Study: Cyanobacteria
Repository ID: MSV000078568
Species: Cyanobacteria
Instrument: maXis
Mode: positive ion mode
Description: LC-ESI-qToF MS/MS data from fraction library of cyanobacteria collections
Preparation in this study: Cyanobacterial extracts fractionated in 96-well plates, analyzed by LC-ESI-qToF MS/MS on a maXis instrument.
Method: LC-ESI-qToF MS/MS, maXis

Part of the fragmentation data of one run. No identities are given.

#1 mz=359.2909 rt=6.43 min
# m/z интенсивность
1 157.011 0.41
2 193.085 1.00
3 206.760 0.41
4 215.103 0.41
5 217.083 0.45
6 229.079 0.60
7 257.799 0.41
8 276.085 0.41
9 288.928 0.49
10 319.221 0.42
11 321.151 0.58
12 333.182 0.50
13 334.111 0.47
14 338.224 0.47
15 341.206 0.53
16 353.101 0.48
17 357.146 0.85
18 357.234 0.43

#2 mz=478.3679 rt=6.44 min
# m/z интенсивность
1 114.050 0.33
2 206.108 0.36
3 229.070 0.34
4 269.065 0.29
5 305.121 0.36
6 314.175 0.36
7 320.203 0.33
8 352.888 0.33
9 380.216 0.30
10 400.850 0.31
11 412.151 0.29
12 434.253 0.67
13 435.254 0.54
14 463.273 0.35
15 475.219 1.00
16 475.329 0.31
17 476.023 0.41
18 476.218 0.36

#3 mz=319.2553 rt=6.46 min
# m/z интенсивность
1 109.105 0.53
2 122.061 0.54
3 143.102 0.49
4 151.113 0.51
5 173.079 0.53
6 179.006 0.57
7 179.062 0.52
8 205.162 0.79
9 207.055 0.52
10 241.027 0.53
11 247.173 0.54
12 253.142 0.52
13 265.114 0.57
14 299.162 0.54
15 299.892 0.52
16 303.232 0.74
17 317.179 0.57
18 317.204 1.00

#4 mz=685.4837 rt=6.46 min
# m/z интенсивность
1 127.040 0.20
2 135.054 0.20
3 177.126 0.20
4 229.100 0.17
5 253.079 0.17
6 263.142 0.20
7 282.281 0.16
8 328.041 0.16
9 346.269 0.27
10 371.161 0.31
11 377.153 0.18
12 411.989 0.21
13 488.252 0.16
14 500.307 1.00
15 501.315 0.62
16 597.385 0.18
17 679.313 0.24
18 683.436 0.25

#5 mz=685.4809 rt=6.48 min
# m/z интенсивность
1 247.304 0.19
2 304.239 0.19
3 307.228 0.18
4 317.209 0.17
5 346.229 0.19
6 346.266 0.36
7 347.271 0.25
8 361.174 0.17
9 383.223 0.22
10 408.230 0.19
11 495.339 0.18
12 500.306 1.00
13 501.308 0.33
14 551.387 0.28
15 613.380 0.38
16 614.390 0.25
17 659.025 0.18
18 683.435 0.46

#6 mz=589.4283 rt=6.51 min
# m/z интенсивность
1 135.050 0.07
2 145.096 0.07
3 210.921 0.07
4 251.119 0.07
5 263.116 0.07
6 300.179 0.07
7 311.104 0.07
8 333.173 0.08
9 374.204 0.12
10 404.280 0.07
11 405.216 0.09
12 459.436 0.09
13 519.332 0.08
14 529.349 1.00
15 530.354 0.28
16 581.789 0.07
17 584.210 0.07
18 586.422 0.07

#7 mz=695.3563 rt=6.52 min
# m/z интенсивность
1 235.139 0.11
2 240.259 0.09
3 288.931 0.08
4 290.800 0.09
5 298.028 0.09
6 323.162 0.14
7 355.285 0.09
8 356.915 0.08
9 359.138 1.00
10 359.260 0.10
11 360.141 0.55
12 361.136 0.34
13 483.223 0.09
14 487.848 0.09
15 536.010 0.09
16 651.858 0.10
17 670.012 0.10
18 693.478 0.12

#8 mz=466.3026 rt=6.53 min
# m/z интенсивность
1 158.964 0.19
2 231.122 0.25
3 235.131 0.20
4 275.022 0.20
5 336.229 0.20
6 337.660 0.25
7 340.871 0.19
8 347.185 0.19
9 371.219 0.19
10 385.969 0.21
11 387.095 0.19
12 388.106 0.25
13 390.084 0.19
14 420.241 0.35
15 431.475 0.18
16 450.232 0.20
17 463.300 1.00
18 464.306 0.25

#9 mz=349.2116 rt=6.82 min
# m/z интенсивность
1 105.070 0.20
2 107.850 0.21
3 135.118 0.20
4 139.919 0.20
5 142.161 0.20
6 161.137 0.22
7 177.162 0.24
8 212.201 0.22
9 249.219 0.40
10 259.216 0.20
11 270.312 0.27
12 285.175 0.25
13 315.268 0.22
14 331.289 0.21
15 332.294 0.29
16 333.279 1.00
17 334.280 0.31
18 347.258 0.20

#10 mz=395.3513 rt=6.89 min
# m/z интенсивность
1 119.090 0.37
2 123.944 0.46
3 145.099 0.39
4 149.993 0.34
5 150.088 0.34
6 183.156 0.39
7 226.907 0.34
8 259.969 0.37
9 295.204 0.42
10 303.237 0.38
11 319.879 0.38
12 335.287 1.00
13 336.294 0.35
14 364.187 0.34
15 378.169 0.36
16 378.686 0.42
17 393.088 0.34
18 393.299 0.98

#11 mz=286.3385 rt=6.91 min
# m/z интенсивность
1 62.965 0.15
2 89.105 0.17
3 127.150 0.23
4 135.052 0.21
5 147.114 0.15
6 201.084 0.18
7 201.171 0.20
8 208.239 0.16
9 217.197 0.16
10 225.068 0.18
11 227.069 0.16
12 229.106 0.16
13 235.203 0.32
14 245.147 0.15
15 255.090 0.16
16 268.304 0.17
17 284.297 0.27
18 284.331 1.00

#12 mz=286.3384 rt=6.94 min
# m/z интенсивность
1 49.947 0.21
2 107.082 0.19
3 133.078 0.17
4 133.110 0.21
5 174.136 0.19
6 207.118 0.21
7 214.059 0.19
8 220.939 0.22
9 222.101 0.20
10 251.067 0.19
11 255.781 0.17
12 267.206 0.16
13 268.215 0.16
14 268.294 0.31
15 269.076 0.17
16 269.298 0.17
17 283.943 0.16
18 284.330 1.00

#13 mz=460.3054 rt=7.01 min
# m/z интенсивность
1 111.040 0.72
2 135.080 0.54
3 159.082 0.73
4 185.095 0.81
5 339.682 0.64
6 349.174 1.00
7 390.886 0.72
8 402.274 0.67
9 405.701 0.78
10 423.220 0.52
11 430.029 0.52
12 433.328 0.60
13 441.326 0.64
14 446.011 0.60
15 450.198 0.66
16 458.169 0.52
17 458.349 0.69

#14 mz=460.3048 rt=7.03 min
# m/z интенсивность
1 78.982 0.69
2 105.070 0.72
3 157.061 0.70
4 217.036 0.69
5 313.717 0.76
6 319.715 0.72
7 321.229 0.80
8 328.776 0.68
9 349.169 1.00
10 387.255 0.73
11 432.152 0.66
12 457.323 0.93

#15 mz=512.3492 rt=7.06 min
# m/z интенсивность
1 105.078 0.69
2 133.089 0.73
3 182.080 0.90
4 196.089 0.84
5 270.094 1.00
6 288.920 0.68
7 314.164 0.71
8 343.672 0.76
9 353.909 0.73
10 357.165 0.69
11 411.217 0.74
12 431.305 0.71
13 451.160 0.76
14 482.522 0.82
15 486.850 0.79
16 488.260 0.74
17 509.785 0.79
18 510.338 0.71

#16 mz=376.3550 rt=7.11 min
# m/z интенсивность
1 44.959 0.70
2 107.965 0.70
3 112.995 0.83
4 262.845 1.00
5 263.029 0.69
6 284.249 0.65
7 289.208 0.76
8 310.217 0.72
9 311.260 0.69
10 325.143 0.67
11 329.232 0.67
12 338.345 0.70
13 345.860 0.94
14 369.259 0.80
15 373.230 0.70
16 374.228 0.83

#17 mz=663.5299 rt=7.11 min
# m/z интенсивность
1 124.998 0.11
2 201.123 0.10
3 271.192 0.11
4 311.251 0.25
5 315.196 0.11
6 327.222 0.22
7 328.027 0.11
8 345.233 0.26
9 373.226 0.75
10 374.225 0.15
11 375.222 0.11
12 376.317 1.00
13 377.317 0.25
14 380.279 0.10
15 391.237 0.15
16 421.221 0.10
17 441.042 0.10
18 482.663 0.10

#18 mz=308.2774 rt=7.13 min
# m/z интенсивность
1 93.054 0.28
2 112.996 0.31
3 131.000 0.54
4 149.010 0.75
5 164.114 0.62
6 169.155 0.29
7 173.118 0.96
8 180.022 0.32
9 182.122 0.93
10 189.808 0.30
11 191.132 0.50
12 205.915 0.27
13 253.183 1.00
14 254.191 0.50
15 271.195 0.92
16 289.215 0.28
17 289.272 0.48
18 300.724 0.28

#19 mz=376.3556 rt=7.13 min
# m/z интенсивность
1 119.008 0.16
2 133.009 0.14
3 240.960 0.20
4 246.998 0.16
5 250.060 0.19
6 254.194 0.19
7 271.206 0.18
8 290.224 0.16
9 308.244 0.21
10 311.254 1.00
11 312.258 0.24
12 328.723 0.18
13 334.244 0.15
14 336.226 0.15
15 343.131 0.14
16 345.228 0.24
17 373.222 0.16
18 374.229 0.48

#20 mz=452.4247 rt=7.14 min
# m/z интенсивность
1 130.999 0.04
2 164.115 0.04
3 173.118 0.15
4 174.116 0.02
5 182.122 0.06
6 191.128 0.05
7 201.136 0.04
8 210.137 0.05
9 308.247 1.00
10 308.749 0.43
11 309.249 0.15
12 310.243 0.03
13 311.141 0.02
14 327.222 0.09
15 328.764 0.03
16 345.233 0.04
17 373.227 0.10
18 374.231 0.03

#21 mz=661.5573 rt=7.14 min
# m/z интенсивность
1 223.111 0.04
2 253.184 0.12
3 271.192 0.05
4 309.213 0.06
5 327.221 0.38
6 328.220 0.14
7 345.230 0.34
8 346.235 0.12
9 371.162 0.11
10 372.283 0.05
11 373.228 1.00
12 374.227 0.20
13 376.319 0.84
14 377.259 0.05
15 377.321 0.14
16 391.238 0.08
17 615.488 0.06
18 616.485 0.07

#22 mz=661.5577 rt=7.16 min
# m/z интенсивность
1 133.101 0.06
2 251.055 0.06
3 253.183 0.06
4 289.199 0.08
5 305.184 0.05
6 327.220 0.44
7 328.227 0.07
8 345.230 0.33
9 346.228 0.08
10 368.248 0.06
11 371.163 0.12
12 373.225 1.00
13 374.226 0.30
14 376.316 0.70
15 377.240 0.07
16 377.319 0.23
17 391.243 0.08
18 615.494 0.09

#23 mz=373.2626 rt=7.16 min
# m/z интенсивность
1 169.028 0.39
2 251.168 0.58
3 253.182 0.64
4 271.192 1.00
5 289.202 0.85
6 311.252 0.61
7 313.147 0.41
8 316.734 0.44
9 327.222 0.50
10 327.728 0.43
11 333.236 0.85
12 339.234 0.39
13 345.219 0.63
14 345.723 0.45
15 347.731 0.41
16 359.241 0.46
17 361.209 0.48
18 371.163 0.50

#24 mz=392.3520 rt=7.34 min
# m/z интенсивность
1 178.118 0.25
2 192.139 0.20
3 206.153 0.23
4 221.174 1.00
5 222.176 0.43
6 236.163 0.32
7 237.169 0.20
8 249.203 0.29
9 250.176 0.38
10 250.209 0.17
11 251.177 0.23
12 278.210 0.21
13 290.207 0.50
14 291.215 0.27
15 311.258 0.19
16 374.301 0.53
17 375.310 0.23
18 390.272 0.22

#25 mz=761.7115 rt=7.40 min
# m/z интенсивность
1 164.108 0.14
2 178.121 0.06
3 216.919 0.06
4 220.170 0.10
5 221.176 0.12
6 234.188 0.06
7 235.182 0.06
8 257.033 0.06
9 262.177 0.09
10 320.880 0.07
11 368.926 0.06
12 374.296 0.09
13 390.297 0.06
14 392.313 1.00
15 393.317 0.26
16 403.916 0.07
17 492.888 0.09
18 608.882 0.06

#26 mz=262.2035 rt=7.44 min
# m/z интенсивность
1 135.047 0.68
2 141.036 0.73
3 167.892 0.71
4 172.949 0.66
5 180.979 0.83
6 197.975 0.85
7 204.105 1.00
8 205.002 0.70
9 211.207 0.76
10 219.122 0.71
11 232.004 0.78
12 234.968 0.61
13 239.141 0.86
14 241.157 0.73
15 242.091 0.80
16 245.135 0.83
17 247.114 0.85
18 260.226 0.73

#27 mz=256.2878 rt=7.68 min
# m/z интенсивность
1 123.112 0.86
2 125.130 0.90
3 129.071 0.84
4 157.088 0.80
5 179.961 0.86
6 199.914 0.92
7 211.210 0.82
8 231.129 0.76
9 232.923 0.96
10 233.063 0.86
11 238.185 0.78
12 244.745 1.00

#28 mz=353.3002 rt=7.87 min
# m/z интенсивность
1 121.096 0.54
2 135.052 0.50
3 142.159 0.67
4 171.885 0.57
5 198.059 0.65
6 204.020 0.52
7 209.151 0.65
8 228.192 0.54
9 242.925 0.67
10 263.233 0.56
11 264.111 0.60
12 264.833 0.60
13 278.159 0.63
14 285.834 0.60
15 313.978 0.55
16 317.241 0.59
17 319.324 0.57
18 335.297 1.00

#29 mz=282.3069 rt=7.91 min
# m/z интенсивность
1 86.121 0.26
2 97.066 0.26
3 111.117 0.25
4 121.105 0.25
5 137.092 0.27
6 142.123 0.26
7 157.106 0.24
8 191.181 0.25
9 192.189 0.27
10 198.180 0.34
11 209.186 0.54
12 212.192 0.30
13 234.136 0.25
14 234.978 0.28
15 243.145 0.32
16 247.239 0.93
17 265.253 1.00
18 268.307 0.32

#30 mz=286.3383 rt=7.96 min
# m/z интенсивность
1 130.869 0.29
2 174.034 0.37
3 187.163 0.30
4 209.116 0.29
5 216.924 0.30
6 217.112 0.32
7 220.933 0.29
8 241.927 0.30
9 245.150 0.29
10 252.143 0.32
11 255.876 0.33
12 267.267 0.50
13 268.303 0.31
14 269.137 0.37
15 280.320 0.31
16 283.279 0.29
17 284.296 1.00
18 284.321 0.39
